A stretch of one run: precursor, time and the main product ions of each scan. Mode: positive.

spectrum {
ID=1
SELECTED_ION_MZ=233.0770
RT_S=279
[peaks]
[125.985,5]
[133.965,4]
[150.929,9]
[177.011,7]
[181.943,5]
[188.091,4]
[212.069,5]
[212.145,7]
[233.078,100]
}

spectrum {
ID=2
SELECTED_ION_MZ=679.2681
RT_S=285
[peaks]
[100.071,4]
[175.049,3]
[265.143,3]
[283.244,3]
[337.107,32]
[338.105,12]
[365.137,100]
[366.140,22]
[366.745,3]
[367.194,3]
[444.920,3]
[460.717,4]
[471.143,3]
[471.307,2]
[481.515,3]
[502.062,3]
[518.939,3]
[567.793,3]
[580.907,3]
[625.213,4]
[635.277,2]
[638.029,3]
}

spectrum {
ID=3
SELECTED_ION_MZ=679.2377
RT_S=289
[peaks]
[268.999,5]
[308.778,7]
[314.058,5]
[321.088,6]
[337.103,72]
[338.107,14]
[338.151,5]
[343.185,6]
[355.040,4]
[365.136,100]
[366.094,4]
[366.136,29]
[403.228,5]
[466.138,7]
[518.107,4]
[550.922,4]
[556.998,10]
[559.133,5]
[599.270,5]
[612.778,7]
[665.099,5]
[677.201,6]
}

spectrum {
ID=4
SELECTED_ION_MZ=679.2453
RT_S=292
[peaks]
[227.938,3]
[249.139,3]
[289.223,4]
[294.828,4]
[320.094,3]
[330.670,3]
[337.104,72]
[338.113,10]
[365.090,3]
[365.136,100]
[366.138,24]
[366.967,6]
[367.142,6]
[395.030,3]
[435.088,4]
[602.119,5]
[627.527,4]
[632.223,3]
[636.997,4]
[642.961,3]
[660.478,3]
[677.399,4]
}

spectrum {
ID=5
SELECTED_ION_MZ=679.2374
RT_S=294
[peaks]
[86.100,3]
[148.086,3]
[156.978,3]
[184.068,4]
[200.869,4]
[209.112,3]
[222.997,3]
[287.057,3]
[325.091,3]
[337.103,69]
[337.791,3]
[338.110,12]
[339.114,3]
[361.116,4]
[364.673,4]
[365.138,100]
[366.141,16]
[366.886,4]
[409.045,3]
[518.065,3]
[597.158,3]
[599.442,3]
}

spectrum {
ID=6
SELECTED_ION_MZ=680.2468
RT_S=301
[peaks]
[80.942,4]
[146.941,5]
[161.087,4]
[209.012,4]
[209.085,5]
[234.096,3]
[279.026,4]
[337.104,69]
[338.036,4]
[338.114,11]
[348.282,3]
[365.090,3]
[365.137,100]
[365.197,3]
[366.136,32]
[367.147,6]
[425.210,3]
[528.098,4]
[543.007,4]
[569.340,3]
[653.551,5]
[677.467,7]
}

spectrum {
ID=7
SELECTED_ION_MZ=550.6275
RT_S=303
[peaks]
[164.923,5]
[183.133,4]
[223.070,5]
[238.866,4]
[263.056,4]
[265.242,7]
[274.912,4]
[285.025,5]
[337.104,7]
[338.106,5]
[341.920,7]
[355.062,5]
[380.040,4]
[381.870,8]
[409.046,6]
[420.189,5]
[460.668,5]
[493.355,6]
[512.168,4]
[547.282,7]
[547.383,5]
[550.631,100]
}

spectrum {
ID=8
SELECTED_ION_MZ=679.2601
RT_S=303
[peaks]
[117.962,3]
[139.989,3]
[175.092,2]
[207.984,3]
[254.908,3]
[276.049,2]
[307.139,2]
[335.350,4]
[337.105,42]
[338.114,21]
[365.135,100]
[366.138,26]
[367.136,3]
[390.866,3]
[416.170,3]
[427.114,3]
[433.065,3]
[530.217,3]
[608.914,2]
[676.412,3]
[677.224,3]
[677.479,2]
}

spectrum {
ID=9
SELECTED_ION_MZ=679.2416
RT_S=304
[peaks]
[164.917,2]
[280.037,2]
[301.117,2]
[337.040,3]
[337.104,51]
[338.112,11]
[339.292,2]
[365.136,100]
[366.147,20]
[367.145,2]
[367.742,2]
[374.349,3]
[391.080,2]
[411.788,2]
[552.044,3]
[571.853,2]
[596.038,2]
[600.543,3]
[604.930,3]
[662.450,3]
[677.477,2]
[677.527,2]
}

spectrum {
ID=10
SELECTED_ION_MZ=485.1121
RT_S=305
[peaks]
[115.076,3]
[168.054,2]
[173.082,2]
[175.147,2]
[192.844,2]
[209.029,2]
[223.065,2]
[224.064,2]
[261.103,2]
[298.083,3]
[299.054,2]
[299.092,2]
[301.069,2]
[302.060,2]
[326.170,2]
[344.809,2]
[347.015,3]
[373.238,2]
[438.936,2]
[440.013,3]
[483.255,2]
[485.115,100]
}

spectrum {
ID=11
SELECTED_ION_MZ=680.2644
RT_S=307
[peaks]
[233.077,4]
[250.247,3]
[269.137,4]
[275.085,3]
[322.205,3]
[335.219,3]
[337.107,70]
[337.145,7]
[338.108,10]
[339.082,3]
[339.110,9]
[353.276,3]
[365.137,100]
[366.141,27]
[366.272,3]
[367.148,3]
[369.357,3]
[413.856,4]
[506.065,3]
[553.057,3]
[667.307,3]
[677.458,3]
}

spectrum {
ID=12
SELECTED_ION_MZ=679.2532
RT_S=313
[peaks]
[234.088,2]
[318.170,2]
[337.104,53]
[338.105,15]
[338.198,2]
[348.295,2]
[363.179,2]
[363.796,2]
[365.136,100]
[366.143,21]
[367.142,3]
[399.273,2]
[424.315,3]
[497.248,2]
[522.072,2]
[568.031,2]
[613.935,2]
[622.129,2]
[675.558,3]
[675.633,3]
[675.696,4]
[676.009,4]
}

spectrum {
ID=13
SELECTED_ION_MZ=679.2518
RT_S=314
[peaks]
[135.114,3]
[194.112,3]
[203.026,2]
[233.079,3]
[263.026,2]
[337.105,46]
[338.109,7]
[339.104,3]
[339.126,3]
[365.090,3]
[365.135,100]
[365.288,2]
[366.139,23]
[366.236,4]
[367.142,7]
[381.839,4]
[407.290,2]
[409.029,2]
[439.286,2]
[532.925,2]
[561.176,3]
[618.057,3]
}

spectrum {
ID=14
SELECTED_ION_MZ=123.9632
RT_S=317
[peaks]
[79.047,30]
[80.055,28]
[83.056,27]
[90.942,23]
[115.957,47]
[118.935,38]
[123.961,100]
}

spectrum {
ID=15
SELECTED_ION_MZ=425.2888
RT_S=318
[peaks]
[93.032,5]
[95.078,5]
[180.984,9]
[184.027,7]
[209.893,7]
[235.116,5]
[237.051,8]
[311.116,5]
[316.918,5]
[324.189,8]
[330.881,9]
[337.106,4]
[354.016,5]
[365.127,5]
[366.138,4]
[367.137,7]
[374.801,5]
[377.219,5]
[378.214,8]
[422.251,6]
[423.196,14]
[425.288,100]
}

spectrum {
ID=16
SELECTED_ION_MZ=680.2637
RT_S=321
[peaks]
[126.996,2]
[137.009,2]
[181.079,2]
[183.073,2]
[222.064,3]
[226.949,2]
[299.251,2]
[317.792,2]
[337.105,57]
[338.109,11]
[365.067,3]
[365.137,100]
[366.141,9]
[367.128,3]
[367.164,2]
[413.190,2]
[500.276,2]
[575.217,3]
[588.066,2]
[605.312,2]
[643.609,2]
[660.131,2]
}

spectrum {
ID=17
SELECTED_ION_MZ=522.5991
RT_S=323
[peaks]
[82.935,6]
[125.126,5]
[206.998,4]
[229.861,7]
[236.134,6]
[238.850,5]
[255.118,4]
[261.014,4]
[333.209,4]
[337.106,8]
[365.127,5]
[437.770,4]
[441.286,7]
[477.400,4]
[477.887,5]
[520.614,5]
[522.600,100]
}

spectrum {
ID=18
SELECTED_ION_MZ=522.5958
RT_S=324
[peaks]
[101.068,10]
[115.958,6]
[145.007,5]
[209.081,8]
[245.069,7]
[285.952,6]
[298.351,7]
[337.109,5]
[365.947,6]
[372.310,5]
[373.905,5]
[398.360,6]
[408.291,6]
[454.802,7]
[489.301,5]
[519.262,6]
[520.423,7]
[522.595,100]
}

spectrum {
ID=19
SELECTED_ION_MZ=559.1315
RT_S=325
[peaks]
[118.957,3]
[137.059,2]
[171.113,2]
[207.012,3]
[225.068,3]
[249.042,2]
[251.083,2]
[254.093,2]
[285.011,2]
[297.094,3]
[320.859,2]
[357.066,2]
[372.100,2]
[373.076,2]
[374.090,2]
[394.975,2]
[397.186,2]
[416.203,3]
[501.391,2]
[529.023,3]
[535.976,3]
[559.132,100]
}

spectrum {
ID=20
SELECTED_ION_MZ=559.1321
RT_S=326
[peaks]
[113.093,2]
[221.890,1]
[223.054,3]
[224.075,1]
[225.042,2]
[226.043,1]
[229.017,2]
[267.007,2]
[301.070,2]
[325.283,1]
[341.003,1]
[357.070,3]
[371.108,1]
[372.106,2]
[373.103,3]
[374.103,2]
[393.182,1]
[424.321,2]
[479.395,1]
[550.215,1]
[557.424,2]
[559.132,100]
}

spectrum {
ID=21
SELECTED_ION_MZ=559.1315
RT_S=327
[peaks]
[124.084,3]
[152.981,3]
[217.092,3]
[245.141,3]
[248.905,4]
[337.109,3]
[357.062,3]
[358.063,4]
[371.172,3]
[372.106,7]
[402.141,3]
[479.012,3]
[501.407,5]
[528.285,3]
[534.152,4]
[539.050,3]
[540.391,3]
[556.370,4]
[556.471,4]
[557.333,3]
[557.392,3]
[559.134,100]
}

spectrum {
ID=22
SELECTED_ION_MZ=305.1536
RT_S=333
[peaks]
[116.070,10]
[209.884,6]
[257.902,11]
[257.961,5]
[269.022,6]
[282.029,8]
[303.102,5]
[305.156,100]
}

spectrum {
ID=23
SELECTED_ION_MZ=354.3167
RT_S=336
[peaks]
[93.030,11]
[96.007,6]
[112.852,8]
[113.074,5]
[124.118,6]
[129.089,5]
[147.081,14]
[196.106,10]
[251.271,7]
[294.898,6]
[295.273,9]
[313.297,34]
[314.298,6]
[329.680,6]
[331.249,6]
[331.302,100]
[332.308,28]
[333.314,6]
[334.332,7]
[349.309,18]
[352.176,6]
[354.320,70]
}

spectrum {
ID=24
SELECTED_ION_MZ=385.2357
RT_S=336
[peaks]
[85.065,17]
[99.040,11]
[123.076,11]
[135.114,13]
[157.976,15]
[237.105,11]
[270.009,16]
[310.779,16]
[325.320,13]
[338.341,45]
[342.867,11]
[344.102,17]
[355.048,13]
[365.032,18]
[379.815,12]
[383.279,26]
[383.334,23]
[385.232,100]
}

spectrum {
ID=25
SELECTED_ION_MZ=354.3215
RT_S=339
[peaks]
[95.011,9]
[111.111,10]
[113.072,9]
[117.069,20]
[141.110,9]
[147.082,19]
[148.082,14]
[155.122,14]
[163.024,11]
[187.149,13]
[201.178,11]
[219.028,10]
[251.266,15]
[296.967,11]
[308.960,10]
[313.293,21]
[331.303,100]
[331.924,10]
[332.304,35]
[338.349,15]
[349.312,12]
[354.317,22]
}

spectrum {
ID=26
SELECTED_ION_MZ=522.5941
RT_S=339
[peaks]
[149.057,3]
[152.037,3]
[167.050,3]
[175.107,4]
[181.067,4]
[209.009,3]
[240.067,5]
[282.034,3]
[292.295,4]
[337.133,3]
[348.783,3]
[365.140,3]
[370.048,3]
[391.307,3]
[425.202,5]
[436.059,3]
[441.242,4]
[452.723,5]
[480.434,3]
[497.012,3]
[520.273,3]
[522.596,100]
}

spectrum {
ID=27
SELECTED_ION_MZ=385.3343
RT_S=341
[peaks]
[131.068,15]
[161.981,16]
[191.994,25]
[267.154,17]
[339.359,15]
[341.676,18]
[360.185,16]
[361.826,21]
[366.954,18]
[383.151,22]
[383.274,39]
[383.306,15]
[385.331,100]
}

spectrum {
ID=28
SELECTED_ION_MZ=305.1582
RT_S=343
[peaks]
[133.920,3]
[165.125,4]
[214.136,3]
[217.100,2]
[227.126,4]
[263.892,3]
[265.037,2]
[281.904,4]
[303.114,2]
[303.141,4]
[303.202,8]
[305.158,100]
}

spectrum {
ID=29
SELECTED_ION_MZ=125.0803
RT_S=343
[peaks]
[107.057,18]
[115.944,11]
[115.961,12]
[119.952,13]
[125.084,100]
}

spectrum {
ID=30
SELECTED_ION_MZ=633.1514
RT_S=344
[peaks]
[133.083,3]
[150.063,2]
[151.021,2]
[184.977,2]
[185.112,2]
[223.062,6]
[233.172,2]
[299.075,4]
[337.107,4]
[349.319,2]
[355.079,2]
[356.066,6]
[357.075,3]
[359.025,3]
[372.098,4]
[373.104,6]
[421.267,2]
[447.119,3]
[537.497,3]
[631.348,2]
[631.462,2]
[633.150,100]
}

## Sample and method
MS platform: maXis
Run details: run type: blank
Title: DrugMetabolism
